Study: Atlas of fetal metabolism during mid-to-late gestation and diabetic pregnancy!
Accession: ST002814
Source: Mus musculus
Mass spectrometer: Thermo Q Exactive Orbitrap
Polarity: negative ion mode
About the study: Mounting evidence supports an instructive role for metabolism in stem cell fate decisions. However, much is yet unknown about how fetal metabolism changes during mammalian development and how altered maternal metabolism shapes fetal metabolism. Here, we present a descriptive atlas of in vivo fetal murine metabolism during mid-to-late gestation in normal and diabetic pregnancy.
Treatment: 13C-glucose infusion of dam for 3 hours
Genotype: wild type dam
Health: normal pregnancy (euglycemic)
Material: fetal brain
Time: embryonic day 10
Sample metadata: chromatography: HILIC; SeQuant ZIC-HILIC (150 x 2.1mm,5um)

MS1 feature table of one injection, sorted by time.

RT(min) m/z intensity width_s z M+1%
1.53 326.269 7.0e5 28 - -
1.53 309.174 6.9e5 22 - -
1.53 483.275 6.1e5 20 - -
1.53 283.143 6.0e5 40 - -
1.53 239.059 6.0e5 25 - -
1.53 401.325 5.1e5 28 - -
1.53 283.327 5.0e5 25 - -
1.53 641.571 4.9e5 17 1 46
1.53 353.200 4.8e5 22 - -
1.53 313.078 4.5e5 17 - -
1.53 337.205 3.7e5 22 - -
1.53 336.327 3.7e5 31 - -
1.53 335.186 3.7e5 28 - -
1.53 868.567 3.5e5 23 1 47
1.53 381.231 3.4e5 20 - -
1.57 255.232 3.1e8 22 1 17
1.57 283.264 2.8e8 28 1 19
1.57 357.300 1.2e7 25 1 21
1.57 447.133 5.7e6 20 1 21
1.57 297.243 4.5e6 20 1 23
1.57 269.212 3.4e6 17 1 14
1.57 449.149 3.2e6 22 1 25
1.57 384.311 3.2e6 25 1 26
1.57 241.216 3.0e6 17 1 16
1.57 329.269 2.9e6 28 1 26
1.57 401.290 2.7e6 25 1 26
1.57 400.306 2.0e6 28 1 21
1.57 253.217 1.7e6 20 1 24
1.57 299.258 1.4e6 22 1 28
1.57 792.538 1.3e6 34 1 51
1.57 613.540 1.2e6 17 1 48
1.57 293.179 1.2e6 17 - -
1.57 303.199 1.1e6 20 - -
1.57 356.280 9.8e5 28 - -
1.57 135.043 9.7e5 8 - -
1.57 308.295 9.5e5 31 1 29
1.57 298.238 9.4e5 20 - -
1.57 227.290 8.9e5 11 - -
1.57 585.509 7.9e5 14 1 46
1.57 70.816 6.2e5 28 - -
1.57 844.566 5.0e5 37 1 48
1.57 321.210 4.8e5 22 - -
1.57 239.201 4.7e5 17 - -
1.57 267.232 4.6e5 20 - -
1.57 340.248 4.5e5 28 - -
1.57 403.306 4.3e5 28 - -
1.57 295.227 3.9e5 20 - -
1.57 373.295 3.9e5 23 - -
1.57 536.503 3.5e5 14 - -
1.57 394.280 3.4e5 31 - -
1.62 280.264 2.3e8 25 1 20
1.62 227.201 1.3e8 17 1 15
1.62 278.248 3.0e7 25 1 18
1.62 282.280 7.1e6 31 - -
1.62 205.159 4.5e6 23 1 15
1.62 199.169 4.2e6 14 1 12
1.62 385.178 3.2e6 23 1 20
1.62 342.264 3.1e6 25 1 20
1.62 255.124 1.9e6 25 1 17
1.62 255.276 1.9e6 20 1 16
1.62 283.314 1.6e6 20 1 17
1.62 324.253 1.5e6 25 1 24
1.62 271.227 1.3e6 20 1 19
1.62 355.167 1.2e6 23 1 14
1.62 248.079 1.1e6 17 - -
1.62 213.185 1.0e6 17 1 21
1.62 283.208 7.9e5 25 - -
1.62 269.139 7.7e5 17 - -
1.62 373.259 6.7e5 25 1 29
1.62 311.222 6.1e5 17 - -
1.62 255.175 5.4e5 22 - -
1.62 70.066 5.2e5 25 - -
1.62 371.279 5.2e5 20 - -
1.62 372.274 5.1e5 28 - -
1.62 241.180 5.1e5 14 - -
1.62 255.206 5.1e5 17 - -
1.62 255.197 5.0e5 14 - -
1.62 283.191 5.0e5 17 - -
1.62 846.585 5.0e5 40 1 62
1.62 313.237 4.3e5 20 - -
1.62 255.286 4.2e5 22 - -
1.62 485.573 4.1e5 28 - -
1.62 412.188 4.0e5 14 - -
1.62 197.154 3.9e5 11 - -
1.62 508.472 3.6e5 11 - -
1.62 283.233 3.4e5 17 - -
1.67 254.248 1.4e7 25 1 18
1.67 171.138 1.2e7 14 1 9
1.67 296.259 1.7e6 23 1 21
1.67 292.227 1.7e6 25 1 19
1.67 280.139 1.6e6 28 1 20
1.67 185.154 1.6e6 17 1 16
1.67 265.107 1.5e6 20 1 20
1.67 385.165 1.4e6 20 1 21
1.67 255.343 1.3e6 20 1 17
1.67 280.392 1.2e6 20 1 18
1.67 283.393 1.1e6 25 1 25
1.67 401.160 9.9e5 20 1 23
1.67 226.217 9.3e5 23 - -
1.67 211.133 5.2e5 17 - -
